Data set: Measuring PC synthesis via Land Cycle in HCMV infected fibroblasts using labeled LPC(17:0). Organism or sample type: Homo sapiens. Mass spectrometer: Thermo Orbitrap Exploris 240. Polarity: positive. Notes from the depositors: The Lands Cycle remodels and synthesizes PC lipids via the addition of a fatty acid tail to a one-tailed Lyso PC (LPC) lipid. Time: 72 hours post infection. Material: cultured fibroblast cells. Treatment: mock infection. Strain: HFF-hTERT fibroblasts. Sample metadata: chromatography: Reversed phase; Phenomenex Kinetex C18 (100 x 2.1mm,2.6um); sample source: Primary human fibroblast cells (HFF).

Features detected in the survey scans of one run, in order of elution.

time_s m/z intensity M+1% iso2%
708 684.664 7.4e4 - -
708 784.697 5.8e5 56 18
708 884.770 1.1e5 57 -
708 964.739 1.0e5 57 -
708 536.400 7.5e4 - -
710 968.863 9.5e5 69 -
710 860.770 6.0e5 64 -
710 944.863 5.1e5 55 -
710 940.832 4.0e5 88 -
710 925.796 3.2e5 65 23
710 878.816 3.0e5 88 -
710 919.715 2.1e5 53 -
710 895.698 9.3e4 - -
710 971.729 6.7e4 - -
710 1242.113 6.6e4 67 -
710 212.201 6.5e4 - -
710 488.337 6.2e4 - -
710 1342.144 6.1e4 96 -
710 864.802 6.6e5 72 -
710 843.684 1.9e5 83 -
710 865.726 1.8e5 60 -
710 1572.428 1.2e5 128 -
710 537.166 8.3e4 - -
710 451.361 7.4e4 - -
710 447.347 6.0e4 - -
711 1574.429 2.8e5 65 52
711 696.665 1.2e5 - -
711 228.232 7.0e4 - -
712 1263.171 6.3e5 100 52
712 710.681 4.3e5 61 -
712 682.650 3.3e5 49 -
712 926.852 2.3e5 69 -
712 1450.279 2.1e5 105 55
712 1891.698 1.5e5 - -
712 910.786 1.2e5 74 -
712 1347.265 1.1e5 - -
712 1027.974 8.5e4 91 -
712 549.488 7.8e4 45 -
712 661.532 2.1e5 56 -
712 1035.834 8.0e4 - -
713 713.546 7.8e4 - -
713 1318.142 2.7e5 100 54
713 1313.187 1.5e5 97 -
713 711.548 1.3e5 - -
713 1476.294 1.0e5 107 -
713 489.415 8.2e4 - -
713 714.549 7.5e4 - -
713 488.301 6.6e4 - -
713 946.786 6.3e4 - -
714 760.697 3.8e5 69 -
714 904.832 3.3e5 70 -
714 732.665 2.8e5 63 -
714 702.543 1.3e5 45 -
714 746.681 1.2e5 70 -
714 922.718 6.9e4 - -
714 730.537 6.3e4 - -
715 335.279 6.0e4 - -
715 712.551 6.9e4 - -
715 1110.880 6.0e4 - -
716 922.786 7.8e5 64 -
716 890.817 7.1e5 62 -
716 1006.879 3.8e5 68 -
716 927.741 2.1e5 67 -
716 921.713 1.2e5 - -
717 869.699 3.1e5 62 -
717 964.833 7.2e4 - -
717 992.864 9.8e4 66 -
717 575.503 6.8e4 - -
718 810.755 6.2e5 62 17
718 894.848 4.2e5 75 -
718 887.789 1.5e5 - -
718 815.710 1.3e5 63 -
718 752.560 6.3e4 - -
718 497.382 6.3e4 - -
719 721.589 8.9e5 48 14
719 776.724 4.8e5 56 26
719 692.634 4.7e5 - -
719 697.589 4.6e5 51 14
719 786.712 2.6e5 48 -
719 758.681 1.6e5 77 -
719 738.567 1.1e5 - -
719 737.563 1.0e5 - -
719 610.410 6.5e4 - -
719 734.678 6.3e4 - -
719 772.697 6.1e4 - -
719 693.635 3.5e5 42 -
719 743.645 1.4e5 62 -
719 1503.314 8.8e4 - -
719 429.089 7.9e4 - -
720 1370.175 6.7e4 - -
720 789.620 6.3e4 - -
720 736.697 7.4e5 58 -
720 708.665 5.4e5 44 -
720 930.848 3.6e5 72 -
720 687.547 3.1e5 52 -
720 886.786 3.1e5 - -
720 1320.158 3.1e5 128 47
720 1315.203 2.6e5 94 46
720 762.712 2.2e5 51 -
720 748.696 8.9e4 - -
